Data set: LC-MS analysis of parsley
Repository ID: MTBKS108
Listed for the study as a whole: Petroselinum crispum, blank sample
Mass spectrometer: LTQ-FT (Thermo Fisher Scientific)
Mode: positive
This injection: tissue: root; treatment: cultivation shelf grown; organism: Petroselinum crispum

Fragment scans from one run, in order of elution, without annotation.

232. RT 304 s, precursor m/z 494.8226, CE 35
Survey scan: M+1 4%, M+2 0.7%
#MZ, Height
437.4347, 100
451.3955, 82
407.3987, 28
471.5197, 24
465.4446, 23
453.7542, 22
419.3710, 17
450.3925, 17
363.1446, 17
319.2183, 17
476.4792, 14
472.4520, 13
473.4914, 12
480.4146, 12

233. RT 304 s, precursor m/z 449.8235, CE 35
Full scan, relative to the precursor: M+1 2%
#MZ, Height
431.2319, 100
419.2717, 63
405.1181, 53
403.0958, 51
435.1820, 46
428.9083, 43
389.2494, 37
404.3992, 30
432.3040, 29
420.2296, 27
440.4394, 24
360.0237, 23
430.3630, 23
409.1679, 23

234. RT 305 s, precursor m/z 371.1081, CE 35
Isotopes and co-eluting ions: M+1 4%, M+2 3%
#MZ, Height
355.1551, 100
133.0333, 94
353.3199, 91
177.0855, 89
330.0356, 61
352.4303, 56
283.1266, 44
327.3760, 35
325.1744, 33
221.1511, 31
265.0204, 24
363.0129, 24
326.2660, 21
350.7679, 21

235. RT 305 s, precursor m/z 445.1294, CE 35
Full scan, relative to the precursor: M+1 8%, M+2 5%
#MZ, Height
426.4052, 100
429.4338, 89
427.2919, 84
403.7702, 75
416.4345, 47
433.0275, 43
371.1413, 41
428.2067, 41
399.3332, 37
423.0436, 36
341.2851, 34
408.9649, 31
435.9431, 31
417.1874, 30

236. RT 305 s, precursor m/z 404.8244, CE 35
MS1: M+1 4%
#MZ, Height
363.9815, 100
386.9928, 81
386.0580, 57
362.8248, 56
383.9425, 46
345.2780, 44
315.1346, 28
382.7109, 27
302.3341, 21
395.2742, 21
358.0291, 18
361.8373, 18
203.1901, 16
330.1638, 16

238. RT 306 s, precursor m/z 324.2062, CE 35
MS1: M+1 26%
#MZ, Height
268.1615, 100
212.1362, 3

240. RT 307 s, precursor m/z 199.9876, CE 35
#MZ, Height
158.9600, 100
182.0279, 2

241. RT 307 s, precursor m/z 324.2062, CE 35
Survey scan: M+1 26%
#MZ, Height
269.1556, 100
268.1729, 76
307.1194, 4
212.1334, 3
213.2076, 3
283.9952, 2

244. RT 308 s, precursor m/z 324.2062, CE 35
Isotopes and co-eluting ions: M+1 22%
#MZ, Height
268.1611, 100
212.1646, 3

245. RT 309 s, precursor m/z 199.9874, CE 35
#MZ, Height
158.8906, 100
182.0453, 2

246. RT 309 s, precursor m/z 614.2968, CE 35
#MZ, Height
595.8071, 100
600.8962, 80
533.8130, 80
538.9511, 72
605.6904, 59
497.2628, 39
495.3533, 37
539.7525, 34
578.1083, 34
355.1864, 31
486.7763, 24
570.3382, 23
568.9779, 20
537.9567, 20

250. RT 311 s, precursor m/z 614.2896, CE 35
#MZ, Height
595.6572, 100
608.6511, 98
572.7861, 65
593.2948, 54
373.4367, 52
541.0739, 49
570.9494, 42
256.1590, 39
356.1414, 38
604.4265, 36
523.7099, 29
602.7479, 23
303.1769, 21
575.4427, 21

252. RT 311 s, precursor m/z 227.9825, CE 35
#MZ, Height
186.9845, 100
210.0580, 8
200.0843, 4
204.9391, 3
175.1968, 2
171.0273, 2
211.0738, 1
168.9516, 1
198.0497, 1
212.1754, 1
145.0415, 1

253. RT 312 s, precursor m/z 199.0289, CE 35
#MZ, Height
157.9070, 100
97.0410, 25
82.9707, 22
111.0340, 18
107.0300, 14
80.9275, 13
68.9824, 12
121.0657, 11
95.0047, 11
100.0541, 10
93.0199, 10
181.0521, 10
114.0039, 7
78.9675, 6

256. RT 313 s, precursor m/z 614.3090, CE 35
#MZ, Height
552.1163, 100
593.5937, 68
600.3690, 58
425.2159, 53
568.3598, 41
578.7653, 41
278.9923, 40
310.2227, 39
549.4116, 35
606.1835, 33
527.5905, 30
211.1365, 21
598.0086, 16
601.2234, 16

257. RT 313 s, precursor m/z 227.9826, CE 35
#MZ, Height
186.8935, 100
210.0889, 9
199.8858, 4
204.7577, 4
211.1323, 3
182.1737, 3
164.0812, 3
216.2240, 3
197.9251, 3
83.9992, 2
185.2140, 2
192.1882, 1

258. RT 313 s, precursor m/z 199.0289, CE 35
#MZ, Height
157.9217, 100
96.9902, 21
82.9625, 17
111.0511, 15
106.9958, 13
69.0149, 12
181.0923, 11
95.0561, 11
92.9967, 10
120.9846, 10
81.0532, 9
128.1262, 8
100.0765, 6
171.1240, 6

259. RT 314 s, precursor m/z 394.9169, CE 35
#MZ, Height
377.2212, 100
348.8398, 48
367.0388, 33
350.8777, 16
365.2849, 12
385.9137, 11
340.2048, 11
359.2570, 10
364.2542, 9
380.2135, 8
322.2430, 7
339.2091, 6
366.0566, 5
375.7907, 5

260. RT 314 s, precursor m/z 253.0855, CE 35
#MZ, Height
235.1704, 100
151.0096, 60
212.1108, 44
127.0388, 31
225.1228, 29
217.0924, 17
207.0654, 15
193.1259, 14
176.8596, 14
238.2110, 14
197.0328, 11
233.1452, 8
229.9725, 7
189.1236, 7

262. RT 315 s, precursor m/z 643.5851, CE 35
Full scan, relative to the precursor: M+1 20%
#MZ, Height
618.6261, 100
463.3135, 60
571.6807, 54
625.4133, 44
626.1487, 43
335.6670, 38
611.2748, 38
616.8915, 38
624.6671, 21
499.0733, 17
558.5253, 14
276.8061, 13
486.2275, 13
282.3296, 11

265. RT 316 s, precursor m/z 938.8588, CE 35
#MZ, Height
433.3063, 100
417.3442, 98
910.1031, 72
788.7195, 72
449.3089, 70
903.6583, 67
418.3939, 55
901.7139, 41
401.3957, 36
717.1161, 34
925.4537, 31
637.3951, 26
434.3808, 14
821.5777, 14

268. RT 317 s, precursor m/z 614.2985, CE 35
#MZ, Height
573.3424, 100
548.0539, 71
568.1704, 68
576.4028, 65
555.7642, 62
596.5625, 59
590.0535, 56
602.4246, 51
578.6299, 49
553.4298, 44
514.0365, 40
580.3799, 27
550.5713, 25
429.0555, 25

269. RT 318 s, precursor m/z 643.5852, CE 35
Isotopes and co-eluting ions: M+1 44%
#MZ, Height
455.4583, 100
619.6326, 77
549.3931, 74
620.3786, 69
496.8917, 61
639.5026, 61
598.1017, 60
510.1306, 48
608.5566, 44
628.8152, 40
359.0693, 39
627.5685, 35
486.2662, 35
613.1573, 29

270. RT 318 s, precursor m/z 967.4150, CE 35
#MZ, Height
949.2546, 100
944.4407, 71
772.0159, 44
958.1230, 38
925.6746, 15
902.6857, 8

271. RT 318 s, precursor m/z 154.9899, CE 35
#MZ, Height
113.8675, 100
137.0394, 1

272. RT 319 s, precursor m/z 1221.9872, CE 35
#MZ, Height
1090.1604, 100
990.0951, 46
978.0994, 24
878.2399, 16
890.2139, 13
979.1372, 11
777.9679, 7
666.2206, 6
766.2383, 6
1091.2288, 6
767.0059, 4
879.2412, 3
991.1060, 3
652.3638, 2

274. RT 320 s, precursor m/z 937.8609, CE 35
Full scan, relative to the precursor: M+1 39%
#MZ, Height
417.1474, 100
685.7572, 61
430.7254, 54
892.0150, 35
848.4171, 23
431.6789, 19
669.1488, 18
894.3034, 14

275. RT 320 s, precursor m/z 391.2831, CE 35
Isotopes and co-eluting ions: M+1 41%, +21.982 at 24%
#MZ, Height
148.9997, 100
150.0509, 72
350.9430, 32
167.0226, 19
374.1667, 17
280.3165, 10
345.9382, 10
371.4264, 9
347.7045, 8
362.4245, 7
260.8965, 7
229.0539, 7
369.0044, 6
348.9559, 6

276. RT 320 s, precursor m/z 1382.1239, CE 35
#MZ, Height
1254.3334, 100

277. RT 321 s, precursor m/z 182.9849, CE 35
#MZ, Height
141.9134, 100
165.0593, 11
147.0509, 5
159.8528, 2
123.0723, 1
139.0203, 1

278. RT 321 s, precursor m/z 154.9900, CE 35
#MZ, Height
113.8523, 100
137.0483, 1

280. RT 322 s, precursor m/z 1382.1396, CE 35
#MZ, Height
1312.6179, 100

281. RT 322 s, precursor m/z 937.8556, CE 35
#MZ, Height
435.1544, 100
416.9418, 46
914.5428, 42
449.2351, 31
917.7029, 25
607.7121, 23
919.2901, 8

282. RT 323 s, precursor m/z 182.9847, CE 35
#MZ, Height
141.8571, 100
165.0523, 11
147.0198, 5
154.9941, 1
138.9082, 1

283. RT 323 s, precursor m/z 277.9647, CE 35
#MZ, Height
235.2108, 100
237.0092, 48
260.0766, 40
236.2937, 28
259.0869, 18
231.1526, 17
232.0107, 7
218.9498, 6
234.1447, 5
218.1682, 5
222.0378, 5
254.9288, 5
221.1996, 5
217.2170, 5

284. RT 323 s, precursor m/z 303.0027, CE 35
#MZ, Height
262.0181, 100
256.9206, 29
285.1771, 24
284.3132, 21
245.1246, 19
274.2028, 11
287.2104, 8
261.2754, 8
262.8389, 7
267.2122, 5
259.1371, 5
279.8208, 4
242.9937, 4
281.7869, 4

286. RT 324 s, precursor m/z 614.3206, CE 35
#MZ, Height
484.8072, 100
609.9159, 54
572.7518, 53
568.8128, 44
596.1107, 40
530.5717, 38
455.1646, 29
600.8460, 27
550.8132, 20
467.3821, 20
581.3928, 18
598.6414, 17
590.8273, 17
415.2050, 15

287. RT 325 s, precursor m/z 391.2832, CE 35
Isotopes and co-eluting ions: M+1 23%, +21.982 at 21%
#MZ, Height
148.9034, 100
350.9738, 51
279.9566, 47
149.9576, 47
260.7710, 31
374.0533, 27
166.9616, 27
375.1368, 15
346.0564, 11
174.1229, 10
335.2814, 8
368.8572, 7
348.8623, 6
361.6994, 6

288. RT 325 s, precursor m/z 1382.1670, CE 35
#MZ, Height
450.0747, 100

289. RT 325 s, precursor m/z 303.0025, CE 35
#MZ, Height
261.8911, 100
285.1609, 25
245.1342, 22
257.1635, 18
284.0992, 16
287.1620, 10
260.8636, 9
275.1489, 7
233.9869, 6
262.9676, 6
186.9258, 6
279.7618, 5
258.2150, 4
273.3395, 4

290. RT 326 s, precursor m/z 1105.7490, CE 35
#MZ, Height
826.3990, 100
1047.4962, 84

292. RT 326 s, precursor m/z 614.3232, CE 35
#MZ, Height
595.9836, 100
595.3663, 98
483.9437, 80
597.6815, 53
582.3338, 47
448.3894, 31
570.1542, 29
577.9064, 26
574.5739, 22
570.8134, 18
472.7668, 15
526.3275, 15
393.9473, 13
568.9796, 12

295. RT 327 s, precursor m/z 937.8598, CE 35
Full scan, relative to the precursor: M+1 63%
#MZ, Height
433.4548, 100
929.6490, 64
417.3175, 62
890.6438, 37
685.9555, 37
574.6424, 32
869.4829, 28
323.0502, 24
435.2264, 23
875.8845, 17
414.9707, 17
431.6746, 15
448.7800, 9

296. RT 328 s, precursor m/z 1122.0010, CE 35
#MZ, Height
990.1072, 100
878.1664, 32
991.2122, 21
890.1981, 21
778.1388, 13
879.2617, 9
666.1564, 8
790.2043, 7
970.1138, 7
870.1991, 6
647.3505, 6
1082.1890, 5
858.3491, 3
1008.1326, 3

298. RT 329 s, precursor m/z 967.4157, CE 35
#MZ, Height
893.6638, 100
957.6299, 89
940.0257, 67
913.5111, 22
917.1357, 20
920.8408, 19
636.5825, 18

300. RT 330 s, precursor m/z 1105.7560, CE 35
#MZ, Height
1062.2465, 100
1011.4281, 91
1092.9613, 64

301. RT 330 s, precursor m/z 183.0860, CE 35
#MZ, Height
141.8322, 100
165.0906, 13
147.0348, 7
155.0837, 1

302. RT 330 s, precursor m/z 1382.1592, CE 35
#MZ, Height
1257.3136, 100

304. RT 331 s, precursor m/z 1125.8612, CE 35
#MZ, Height
1093.9111, 100

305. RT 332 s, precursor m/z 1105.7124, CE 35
#MZ, Height
1061.6033, 100
976.5311, 58
1044.9695, 25

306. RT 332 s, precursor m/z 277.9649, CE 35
#MZ, Height
235.1618, 100
260.1933, 27
237.0791, 27
259.1041, 19
268.1684, 11
249.2354, 8
250.2167, 8
232.2324, 5
248.2055, 5
219.0641, 4
207.0051, 4
177.2031, 4
204.1717, 3
276.0501, 3

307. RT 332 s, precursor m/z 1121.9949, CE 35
#MZ, Height
990.1431, 100
878.1573, 24
890.1556, 23
991.2428, 13
879.2816, 10
778.2284, 9
970.2115, 9
766.2383, 7
767.2385, 6
891.0759, 6
791.2955, 5
666.2166, 5
1008.4619, 5
858.0554, 5

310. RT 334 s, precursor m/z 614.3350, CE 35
#MZ, Height
581.3956, 100
606.0180, 85
573.0665, 72
611.8026, 58
577.7308, 48
579.7037, 48
483.4290, 45
571.5539, 41
593.6553, 32
484.3698, 30
595.3721, 30
568.4708, 23
542.0827, 18
295.0194, 15

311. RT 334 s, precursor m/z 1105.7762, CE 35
#MZ, Height
1105.8905, 100

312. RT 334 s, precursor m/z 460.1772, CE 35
#MZ, Height
419.2406, 100
414.2464, 26
418.2801, 21
396.0934, 18
439.8128, 15
451.0164, 14
438.7157, 13
432.0340, 12
442.2847, 12
354.1249, 11
417.3113, 11
400.7227, 11
332.0450, 9
221.1764, 8

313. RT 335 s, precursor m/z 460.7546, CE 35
#MZ, Height
419.2126, 100
443.2445, 11
420.1054, 10
386.8139, 8
401.3104, 6
303.9458, 5
446.7307, 5
435.3218, 4
432.0795, 4
288.1475, 4
359.2576, 4
318.0280, 4
440.1354, 4
375.1533, 3

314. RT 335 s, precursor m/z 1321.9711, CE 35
#MZ, Height
1190.1360, 100
1090.0955, 84
990.1323, 27
978.1781, 20
878.2731, 18
1077.9379, 10
653.9847, 7
1191.4248, 5
866.1683, 4
766.2410, 4
746.1649, 4
979.1611, 3
542.0278, 3
470.4237, 3

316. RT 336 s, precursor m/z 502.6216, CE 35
#MZ, Height
485.3479, 100
488.2952, 90
466.0262, 74
499.1307, 59
330.8313, 49
484.0855, 46
456.9677, 46
442.3509, 44
501.0305, 40
404.1446, 39
483.0733, 39
428.1795, 35
489.0324, 32
405.7801, 31

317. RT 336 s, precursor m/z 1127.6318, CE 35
#MZ, Height
477.5520, 100
562.3606, 24

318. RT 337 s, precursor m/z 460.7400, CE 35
#MZ, Height
419.1861, 100
442.7096, 9
441.9965, 8
401.3719, 6
403.0439, 6
414.2584, 4
407.2876, 4
448.8994, 4
415.7386, 4
436.1730, 3
386.0265, 3
451.1612, 3
379.1982, 3
432.7936, 3
